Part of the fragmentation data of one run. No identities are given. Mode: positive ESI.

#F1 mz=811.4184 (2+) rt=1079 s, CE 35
abundant, above 33% of base peak: m/z 680.043, 736.594
less abundant, 8-33%: m/z 666.041, 681.034, 722.548, 737.510, 787.879, 788.607, 1164.557, 1165.572

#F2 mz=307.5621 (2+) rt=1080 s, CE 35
abundant, above 33% of base peak: m/z 244.048, 265.929, 279.973
less abundant, 8-33%: m/z 175.096, 202.005, 245.173
low abundance, below 8%: m/z 180.160, 208.069, 209.146, 283.514

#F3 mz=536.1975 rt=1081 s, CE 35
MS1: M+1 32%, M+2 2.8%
abundant, above 33% of base peak: m/z 177.051, 195.150, 324.942
less abundant, 8-33%: m/z 338.962, 342.148, 355.976, 356.719
low abundance, below 8%: m/z 162.944, 270.975, 288.810

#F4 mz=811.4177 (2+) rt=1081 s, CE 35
abundant, above 33% of base peak: m/z 679.892, 680.577, 736.393, 737.065
less abundant, 8-33%: m/z 666.094, 723.010, 788.112, 1065.475, 1164.591, 1165.586

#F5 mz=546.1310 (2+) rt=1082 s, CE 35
abundant, above 33% of base peak: m/z 351.979, 449.072, 766.826
less abundant, 8-33%: m/z 177.111, 379.031, 448.435, 572.228, 572.899, 703.129, 765.963

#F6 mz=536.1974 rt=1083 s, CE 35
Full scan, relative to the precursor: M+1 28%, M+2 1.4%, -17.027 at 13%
abundant, above 33% of base peak: m/z 177.139, 195.085, 324.985
less abundant, 8-33%: m/z 338.846, 518.235
low abundance, below 8%: m/z 163.030, 270.941, 288.950, 342.048, 500.675

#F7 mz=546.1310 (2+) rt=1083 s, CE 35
abundant, above 33% of base peak: m/z 351.880, 448.876, 572.903, 766.776
less abundant, 8-33%: m/z 177.085, 379.068, 572.155, 703.070, 720.713, 765.706

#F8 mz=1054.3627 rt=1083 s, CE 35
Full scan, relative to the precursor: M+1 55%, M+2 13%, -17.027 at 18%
abundant, above 33% of base peak: m/z 949.239

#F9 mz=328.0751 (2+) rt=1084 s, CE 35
abundant, above 33% of base peak: m/z 271.253, 283.998, 286.874, 312.079
less abundant, 8-33%: m/z 127.949, 133.188, 299.380, 309.143, 310.172, 409.352

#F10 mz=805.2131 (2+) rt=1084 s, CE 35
abundant, above 33% of base peak: m/z 610.946, 730.022, 766.143, 791.673, 990.271
less abundant, 8-33%: m/z 307.990, 775.812, 781.957, 927.578, 1090.960

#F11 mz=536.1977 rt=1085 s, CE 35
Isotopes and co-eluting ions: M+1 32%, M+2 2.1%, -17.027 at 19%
abundant, above 33% of base peak: m/z 195.139, 325.031
less abundant, 8-33%: m/z 177.047, 288.852, 338.906, 374.004, 518.177
low abundance, below 8%: m/z 281.052, 342.302, 501.048

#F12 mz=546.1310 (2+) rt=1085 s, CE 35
abundant, above 33% of base peak: m/z 352.059, 448.922, 572.834, 766.700
less abundant, 8-33%: m/z 177.143, 379.088, 572.062, 703.098, 720.934
low abundance, below 8%: m/z 914.742

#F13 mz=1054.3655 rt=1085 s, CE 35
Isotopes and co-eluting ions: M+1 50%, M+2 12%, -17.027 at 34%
abundant, above 33% of base peak: m/z 725.308, 813.624, 945.620

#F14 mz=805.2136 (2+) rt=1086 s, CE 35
abundant, above 33% of base peak: m/z 325.316, 513.720, 545.844, 609.979, 610.585, 674.315, 707.670, 730.262, 787.251, 936.050

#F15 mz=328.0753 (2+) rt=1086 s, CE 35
abundant, above 33% of base peak: m/z 230.919, 284.066, 286.947, 305.228, 310.099, 310.927, 312.067
less abundant, 8-33%: m/z 270.188, 284.959, 319.115

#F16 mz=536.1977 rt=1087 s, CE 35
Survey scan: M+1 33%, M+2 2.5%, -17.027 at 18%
abundant, above 33% of base peak: m/z 195.124, 324.946, 518.289
less abundant, 8-33%: m/z 163.053, 177.156, 348.159, 350.114, 356.139, 502.948, 517.568

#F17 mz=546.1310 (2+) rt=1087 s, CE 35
abundant, above 33% of base peak: m/z 351.925, 448.872, 572.935, 766.013, 766.879
less abundant, 8-33%: m/z 177.066, 379.091, 572.117, 703.187, 914.714

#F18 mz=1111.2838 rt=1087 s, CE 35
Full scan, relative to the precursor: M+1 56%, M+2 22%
abundant, above 33% of base peak: m/z 1052.508
less abundant, 8-33%: m/z 916.773, 1066.747, 1076.440, 1093.097

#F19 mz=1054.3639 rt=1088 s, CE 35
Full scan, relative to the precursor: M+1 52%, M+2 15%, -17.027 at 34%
abundant, above 33% of base peak: m/z 712.243
less abundant, 8-33%: m/z 995.759

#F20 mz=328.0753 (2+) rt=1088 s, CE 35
abundant, above 33% of base peak: m/z 283.943, 310.256, 310.960
less abundant, 8-33%: m/z 250.849, 281.922, 285.139, 287.002, 301.464, 318.580, 319.385

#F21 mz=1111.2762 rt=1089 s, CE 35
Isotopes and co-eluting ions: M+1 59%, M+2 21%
abundant, above 33% of base peak: m/z 1052.500, 1053.892
less abundant, 8-33%: m/z 1067.742, 1092.938

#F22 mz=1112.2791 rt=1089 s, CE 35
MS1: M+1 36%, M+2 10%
abundant, above 33% of base peak: m/z 329.185, 751.338, 1054.075
less abundant, 8-33%: m/z 556.586

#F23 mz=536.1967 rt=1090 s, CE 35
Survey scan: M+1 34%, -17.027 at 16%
abundant, above 33% of base peak: m/z 324.946, 348.068, 518.207
less abundant, 8-33%: m/z 177.108, 195.048, 281.092, 339.022, 350.115, 424.088, 520.029

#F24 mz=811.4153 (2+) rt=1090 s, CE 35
abundant, above 33% of base peak: m/z 680.079, 736.574
less abundant, 8-33%: m/z 666.062, 722.350, 737.407, 788.070, 793.094, 1164.517, 1165.558
low abundance, below 8%: m/z 1065.513

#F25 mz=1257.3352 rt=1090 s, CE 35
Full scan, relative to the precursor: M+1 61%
abundant, above 33% of base peak: m/z 1101.490, 1220.646
less abundant, 8-33%: m/z 1222.167

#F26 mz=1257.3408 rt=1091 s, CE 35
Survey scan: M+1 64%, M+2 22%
abundant, above 33% of base peak: m/z 1116.146

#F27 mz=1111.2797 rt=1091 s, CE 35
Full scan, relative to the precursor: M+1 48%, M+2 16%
abundant, above 33% of base peak: m/z 949.137, 1052.616, 1053.636

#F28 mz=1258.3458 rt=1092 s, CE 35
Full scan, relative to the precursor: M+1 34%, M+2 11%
abundant, above 33% of base peak: m/z 462.777, 770.824, 860.762
less abundant, 8-33%: m/z 488.895, 891.109, 933.078, 1095.158, 1110.826
low abundance, below 8%: m/z 463.541, 757.156

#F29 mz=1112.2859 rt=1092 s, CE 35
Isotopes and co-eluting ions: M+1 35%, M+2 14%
abundant, above 33% of base peak: m/z 1079.322

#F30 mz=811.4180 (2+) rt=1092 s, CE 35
abundant, above 33% of base peak: m/z 680.096, 736.609
less abundant, 8-33%: m/z 665.777, 680.904, 722.622, 737.496, 788.113, 1164.575, 1165.531
low abundance, below 8%: m/z 1221.611

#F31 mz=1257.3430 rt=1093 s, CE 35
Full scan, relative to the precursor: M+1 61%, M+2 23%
abundant, above 33% of base peak: m/z 1058.932

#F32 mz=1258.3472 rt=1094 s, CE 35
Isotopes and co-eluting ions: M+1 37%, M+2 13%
abundant, above 33% of base peak: m/z 462.986, 770.830
less abundant, 8-33%: m/z 932.986, 970.138, 1165.771, 1225.008
low abundance, below 8%: m/z 694.146

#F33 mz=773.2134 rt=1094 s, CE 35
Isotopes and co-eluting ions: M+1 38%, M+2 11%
abundant, above 33% of base peak: m/z 287.030, 449.136, 610.915
less abundant, 8-33%: m/z 593.007, 596.907
low abundance, below 8%: m/z 329.130, 491.057, 545.550, 754.814

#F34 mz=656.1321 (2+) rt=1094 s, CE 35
abundant, above 33% of base peak: m/z 287.088, 463.117, 849.109
less abundant, 8-33%: m/z 486.892, 567.924, 678.104, 686.927, 840.957, 987.059, 1149.155

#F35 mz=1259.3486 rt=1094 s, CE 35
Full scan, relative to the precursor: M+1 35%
abundant, above 33% of base peak: m/z 660.214, 771.709, 811.146, 1060.958
less abundant, 8-33%: m/z 464.487

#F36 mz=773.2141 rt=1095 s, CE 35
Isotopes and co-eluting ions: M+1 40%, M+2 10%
abundant, above 33% of base peak: m/z 287.074, 449.069, 610.976
less abundant, 8-33%: m/z 593.196
low abundance, below 8%: m/z 431.198, 491.040, 597.205

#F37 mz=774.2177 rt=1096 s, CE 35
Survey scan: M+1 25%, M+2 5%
abundant, above 33% of base peak: m/z 287.152, 449.084, 450.132, 611.059, 612.025
less abundant, 8-33%: m/z 288.121, 491.073, 593.082, 594.283, 598.215

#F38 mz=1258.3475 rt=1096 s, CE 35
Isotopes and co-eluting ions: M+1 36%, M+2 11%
abundant, above 33% of base peak: m/z 463.176

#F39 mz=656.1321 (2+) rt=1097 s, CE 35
abundant, above 33% of base peak: m/z 287.101, 463.103, 575.003, 849.056, 1148.924
less abundant, 8-33%: m/z 567.917, 687.065, 840.974, 848.311, 986.954

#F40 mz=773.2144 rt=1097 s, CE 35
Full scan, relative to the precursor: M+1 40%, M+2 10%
abundant, above 33% of base peak: m/z 287.039, 449.068, 610.992
less abundant, 8-33%: m/z 593.119, 597.232
low abundance, below 8%: m/z 329.169, 395.085, 491.085, 515.061, 545.242

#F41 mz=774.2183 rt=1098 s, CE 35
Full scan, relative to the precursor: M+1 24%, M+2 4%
abundant, above 33% of base peak: m/z 287.088, 449.048, 610.920
less abundant, 8-33%: m/z 288.237, 450.120, 593.058, 612.009
low abundance, below 8%: m/z 491.118, 594.093, 598.241

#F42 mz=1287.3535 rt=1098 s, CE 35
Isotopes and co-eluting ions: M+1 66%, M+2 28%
abundant, above 33% of base peak: m/z 422.087

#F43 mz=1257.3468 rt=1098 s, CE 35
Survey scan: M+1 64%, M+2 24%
abundant, above 33% of base peak: m/z 632.527

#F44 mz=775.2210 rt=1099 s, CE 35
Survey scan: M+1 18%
abundant, above 33% of base peak: m/z 287.262, 288.190, 289.163, 448.831, 450.470, 451.250, 613.079
less abundant, 8-33%: m/z 599.205, 611.810, 701.777

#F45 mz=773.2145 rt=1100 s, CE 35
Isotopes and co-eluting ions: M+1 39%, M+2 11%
abundant, above 33% of base peak: m/z 287.198, 449.165, 610.987
less abundant, 8-33%: m/z 491.214, 593.063, 597.087
low abundance, below 8%: m/z 353.141, 431.070, 545.025

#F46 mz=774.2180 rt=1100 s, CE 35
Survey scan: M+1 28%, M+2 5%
abundant, above 33% of base peak: m/z 287.090, 449.088, 610.905
less abundant, 8-33%: m/z 450.158, 593.093, 612.093
low abundance, below 8%: m/z 288.220, 594.233, 597.025, 598.038

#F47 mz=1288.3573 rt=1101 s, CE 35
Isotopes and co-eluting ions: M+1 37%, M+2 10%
abundant, above 33% of base peak: m/z 839.930

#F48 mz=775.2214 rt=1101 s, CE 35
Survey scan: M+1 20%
abundant, above 33% of base peak: m/z 287.070, 288.315, 450.133, 451.090, 612.053, 612.965, 757.350
less abundant, 8-33%: m/z 448.954, 687.900, 708.863

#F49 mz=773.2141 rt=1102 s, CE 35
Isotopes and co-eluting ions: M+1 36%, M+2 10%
abundant, above 33% of base peak: m/z 287.076, 449.066, 610.932
less abundant, 8-33%: m/z 593.150, 597.098
low abundance, below 8%: m/z 329.234, 431.149, 491.109

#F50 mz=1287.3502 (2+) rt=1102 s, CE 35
abundant, above 33% of base peak: m/z 1242.993
less abundant, 8-33%: m/z 607.068

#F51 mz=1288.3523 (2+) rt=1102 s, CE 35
abundant, above 33% of base peak: m/z 1289.899

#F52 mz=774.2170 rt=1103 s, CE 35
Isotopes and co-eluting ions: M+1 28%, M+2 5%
abundant, above 33% of base peak: m/z 287.163, 288.081, 448.998, 450.195, 610.939, 611.997
less abundant, 8-33%: m/z 491.197, 594.428, 598.143
low abundance, below 8%: m/z 576.304

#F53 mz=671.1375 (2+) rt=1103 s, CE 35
abundant, above 33% of base peak: m/z 287.061, 463.163, 589.654, 841.011
less abundant, 8-33%: m/z 501.910, 582.982, 716.932, 879.055, 1016.973, 1179.094

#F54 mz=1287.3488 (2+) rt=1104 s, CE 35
abundant, above 33% of base peak: m/z 1970.936

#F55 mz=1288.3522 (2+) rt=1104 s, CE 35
abundant, above 33% of base peak: m/z 1260.582

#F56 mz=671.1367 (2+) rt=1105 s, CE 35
abundant, above 33% of base peak: m/z 287.128, 463.024
less abundant, 8-33%: m/z 501.819, 582.917, 589.409, 590.064, 839.930, 879.178, 1016.985, 1179.023

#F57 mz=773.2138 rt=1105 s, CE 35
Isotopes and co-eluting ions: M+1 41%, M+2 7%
abundant, above 33% of base peak: m/z 287.005, 449.100, 597.080, 610.971
less abundant, 8-33%: m/z 593.298
low abundance, below 8%: m/z 413.116, 592.614, 700.820, 716.190, 732.025

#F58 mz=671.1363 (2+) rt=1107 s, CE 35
abundant, above 33% of base peak: m/z 287.132, 463.089, 878.982
less abundant, 8-33%: m/z 589.447, 716.926, 839.948, 841.022, 1003.091, 1017.021, 1179.066

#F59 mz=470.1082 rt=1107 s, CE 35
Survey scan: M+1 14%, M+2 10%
abundant, above 33% of base peak: m/z 251.169, 340.873, 380.043
low abundance, below 8%: m/z 211.130, 394.953

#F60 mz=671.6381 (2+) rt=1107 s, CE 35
abundant, above 33% of base peak: m/z 287.108, 463.060, 879.021
less abundant, 8-33%: m/z 501.960, 582.916, 589.979, 717.020, 840.926, 1017.038, 1179.034

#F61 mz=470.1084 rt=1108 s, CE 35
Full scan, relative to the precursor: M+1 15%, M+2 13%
abundant, above 33% of base peak: m/z 251.117, 340.905, 380.069
low abundance, below 8%: m/z 210.999, 394.999

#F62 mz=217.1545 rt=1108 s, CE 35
abundant, above 33% of base peak: m/z 200.109
less abundant, 8-33%: m/z 88.103, 171.209

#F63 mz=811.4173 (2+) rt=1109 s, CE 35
abundant, above 33% of base peak: m/z 679.795, 736.321, 737.006
less abundant, 8-33%: m/z 665.968, 680.423, 681.065, 787.905, 788.620, 1164.586, 1165.566

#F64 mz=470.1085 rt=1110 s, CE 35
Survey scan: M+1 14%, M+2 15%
abundant, above 33% of base peak: m/z 251.018, 340.894, 380.069
low abundance, below 8%: m/z 211.050, 395.097, 452.114

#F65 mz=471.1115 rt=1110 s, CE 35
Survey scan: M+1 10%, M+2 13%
abundant, above 33% of base peak: m/z 251.034, 252.052, 341.877, 380.155, 381.056
less abundant, 8-33%: m/z 340.839
low abundance, below 8%: m/z 211.032, 212.108, 396.050, 453.022

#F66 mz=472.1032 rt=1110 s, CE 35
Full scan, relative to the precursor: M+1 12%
abundant, above 33% of base peak: m/z 251.067, 253.155, 342.945, 380.046, 382.027
less abundant, 8-33%: m/z 252.075, 340.931, 342.131, 381.100
low abundance, below 8%: m/z 397.164

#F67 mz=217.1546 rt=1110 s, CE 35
abundant, above 33% of base peak: m/z 200.130
less abundant, 8-33%: m/z 88.122, 171.137

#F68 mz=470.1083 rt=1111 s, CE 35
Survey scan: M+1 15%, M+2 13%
abundant, above 33% of base peak: m/z 251.112, 340.861, 380.078
low abundance, below 8%: m/z 211.048, 394.994

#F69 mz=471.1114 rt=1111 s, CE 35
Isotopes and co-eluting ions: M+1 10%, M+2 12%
abundant, above 33% of base peak: m/z 251.078, 341.973, 380.118, 381.091
less abundant, 8-33%: m/z 252.106, 340.911
low abundance, below 8%: m/z 211.172, 212.163, 396.170, 453.029

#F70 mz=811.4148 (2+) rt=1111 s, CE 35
abundant, above 33% of base peak: m/z 736.569
less abundant, 8-33%: m/z 666.128, 679.784, 680.510, 722.664, 737.482, 788.613, 1164.554, 1165.584
low abundance, below 8%: m/z 787.792

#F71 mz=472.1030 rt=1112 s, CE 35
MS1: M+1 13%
abundant, above 33% of base peak: m/z 251.091, 253.092, 342.949, 380.048, 381.080, 382.192
less abundant, 8-33%: m/z 252.202, 340.939, 341.987
low abundance, below 8%: m/z 397.027

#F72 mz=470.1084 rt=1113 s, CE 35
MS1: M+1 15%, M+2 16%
abundant, above 33% of base peak: m/z 251.126, 340.939, 380.040
low abundance, below 8%: m/z 211.080, 395.028

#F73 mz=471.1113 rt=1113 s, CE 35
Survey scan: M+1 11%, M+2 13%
abundant, above 33% of base peak: m/z 381.061
less abundant, 8-33%: m/z 251.068, 252.171, 341.039, 342.012, 380.075
low abundance, below 8%: m/z 210.994, 396.092, 453.013

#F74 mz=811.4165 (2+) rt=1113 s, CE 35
abundant, above 33% of base peak: m/z 736.611
less abundant, 8-33%: m/z 666.024, 679.835, 680.657, 722.442, 737.519, 787.856, 788.580, 1164.554, 1165.452

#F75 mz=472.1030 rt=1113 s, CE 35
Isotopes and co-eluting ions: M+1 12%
abundant, above 33% of base peak: m/z 251.049, 253.150, 342.934, 380.106, 381.134, 382.108
less abundant, 8-33%: m/z 252.055, 340.936, 341.980
low abundance, below 8%: m/z 396.962

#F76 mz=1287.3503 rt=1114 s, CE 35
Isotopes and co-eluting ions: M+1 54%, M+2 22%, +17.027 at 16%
abundant, above 33% of base peak: m/z 864.569

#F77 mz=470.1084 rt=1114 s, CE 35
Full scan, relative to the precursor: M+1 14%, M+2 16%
abundant, above 33% of base peak: m/z 251.147, 340.971, 380.021
low abundance, below 8%: m/z 211.109, 395.007

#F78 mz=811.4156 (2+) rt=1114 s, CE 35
abundant, above 33% of base peak: m/z 680.088, 736.293, 737.085
less abundant, 8-33%: m/z 666.090, 680.939, 722.631, 788.132, 793.648, 1164.563, 1165.558

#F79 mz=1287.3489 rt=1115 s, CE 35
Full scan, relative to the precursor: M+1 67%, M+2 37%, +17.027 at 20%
abundant, above 33% of base peak: m/z 1269.379

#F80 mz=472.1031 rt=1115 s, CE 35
abundant, above 33% of base peak: m/z 253.074, 343.041, 380.117, 381.243, 382.189
less abundant, 8-33%: m/z 251.022, 252.147, 342.158
low abundance, below 8%: m/z 341.047, 397.012

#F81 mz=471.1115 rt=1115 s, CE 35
abundant, above 33% of base peak: m/z 252.089, 341.925, 381.067
less abundant, 8-33%: m/z 251.054, 340.857, 380.084
low abundance, below 8%: m/z 211.127, 396.081

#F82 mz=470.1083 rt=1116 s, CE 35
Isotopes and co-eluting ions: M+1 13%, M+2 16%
abundant, above 33% of base peak: m/z 250.993, 340.968, 380.068
low abundance, below 8%: m/z 211.007, 394.987

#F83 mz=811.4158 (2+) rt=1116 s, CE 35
abundant, above 33% of base peak: m/z 680.072, 736.603
less abundant, 8-33%: m/z 681.023, 722.670, 737.542, 788.148, 1164.508, 1165.540
low abundance, below 8%: m/z 1065.497, 1221.602

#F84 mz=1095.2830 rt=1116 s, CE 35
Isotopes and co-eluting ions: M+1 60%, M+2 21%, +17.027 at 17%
abundant, above 33% of base peak: m/z 833.905, 959.513

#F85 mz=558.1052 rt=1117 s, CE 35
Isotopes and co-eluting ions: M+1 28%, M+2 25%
abundant, above 33% of base peak: m/z 321.155, 339.063, 428.964, 462.256, 468.125, 469.087, 471.578
less abundant, 8-33%: m/z 380.087, 483.008, 546.492

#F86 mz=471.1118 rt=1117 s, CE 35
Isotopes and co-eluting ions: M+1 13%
abundant, above 33% of base peak: m/z 341.949, 381.058
less abundant, 8-33%: m/z 251.025, 252.049, 340.822, 380.058
low abundance, below 8%: m/z 210.956, 306.072, 395.945, 453.085

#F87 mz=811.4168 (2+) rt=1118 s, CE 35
abundant, above 33% of base peak: m/z 680.073, 736.592
less abundant, 8-33%: m/z 666.164, 681.003, 722.623, 737.483, 788.123, 1065.444, 1164.527, 1165.530

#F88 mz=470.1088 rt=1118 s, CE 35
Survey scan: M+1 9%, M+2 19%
abundant, above 33% of base peak: m/z 251.120, 340.953, 380.091
low abundance, below 8%: m/z 210.968, 394.980

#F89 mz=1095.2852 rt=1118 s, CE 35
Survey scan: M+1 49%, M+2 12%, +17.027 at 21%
abundant, above 33% of base peak: m/z 559.037, 796.619, 829.510, 858.047, 1076.253
less abundant, 8-33%: m/z 880.634, 1064.590, 1068.082

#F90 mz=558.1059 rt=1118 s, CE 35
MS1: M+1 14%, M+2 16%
abundant, above 33% of base peak: m/z 321.129, 339.008, 428.974, 462.098, 468.028, 469.078, 471.500
less abundant, 8-33%: m/z 340.005, 379.997, 482.969

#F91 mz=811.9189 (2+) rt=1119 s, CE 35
abundant, above 33% of base peak: m/z 680.433, 736.813, 737.519
less abundant, 8-33%: m/z 666.330, 722.985, 788.580, 793.658, 1164.675, 1165.607, 1222.571

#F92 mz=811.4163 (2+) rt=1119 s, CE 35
abundant, above 33% of base peak: m/z 680.043, 736.628
less abundant, 8-33%: m/z 666.057, 681.060, 722.608, 737.513, 788.175, 1164.555, 1165.563
low abundance, below 8%: m/z 793.580

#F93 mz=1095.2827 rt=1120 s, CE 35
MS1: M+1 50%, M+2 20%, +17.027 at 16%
abundant, above 33% of base peak: m/z 770.911, 1076.628
less abundant, 8-33%: m/z 752.440

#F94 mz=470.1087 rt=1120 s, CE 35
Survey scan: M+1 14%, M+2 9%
abundant, above 33% of base peak: m/z 251.053, 340.891, 380.091
low abundance, below 8%: m/z 211.044, 395.059, 452.048

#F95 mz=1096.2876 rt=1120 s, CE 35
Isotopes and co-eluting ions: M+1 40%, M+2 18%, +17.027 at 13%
abundant, above 33% of base peak: m/z 676.346, 912.809, 936.052, 961.416

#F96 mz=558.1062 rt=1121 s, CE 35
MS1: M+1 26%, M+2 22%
abundant, above 33% of base peak: m/z 321.188, 339.094, 428.942, 462.347, 468.206, 469.023, 471.503
less abundant, 8-33%: m/z 339.978, 380.180, 483.048

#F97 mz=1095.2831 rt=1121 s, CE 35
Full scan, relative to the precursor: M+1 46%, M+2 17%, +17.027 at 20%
abundant, above 33% of base peak: m/z 440.293, 929.746

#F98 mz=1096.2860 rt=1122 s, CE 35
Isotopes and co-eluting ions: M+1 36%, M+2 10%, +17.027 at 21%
abundant, above 33% of base peak: m/z 309.115, 463.158, 806.293, 912.342, 916.314, 949.756

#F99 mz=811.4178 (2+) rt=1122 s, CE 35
abundant, above 33% of base peak: m/z 679.855, 680.563, 736.378, 737.177
less abundant, 8-33%: m/z 666.140, 722.661, 788.060, 1065.509, 1164.547, 1165.592

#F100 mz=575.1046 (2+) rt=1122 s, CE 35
abundant, above 33% of base peak: m/z 463.088, 486.914
less abundant, 8-33%: m/z 287.112, 397.166, 406.125, 507.131, 678.048, 687.074, 811.030, 986.921

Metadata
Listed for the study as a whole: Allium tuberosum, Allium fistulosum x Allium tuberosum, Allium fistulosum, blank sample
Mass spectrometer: LTQ-FT (Thermo Fisher Scientific)
Sample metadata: tissue: leaf; cultivar: Nissatonegi; organism: Allium fistulosum
Study: Comaparaive metabolite analysis of three Allium species
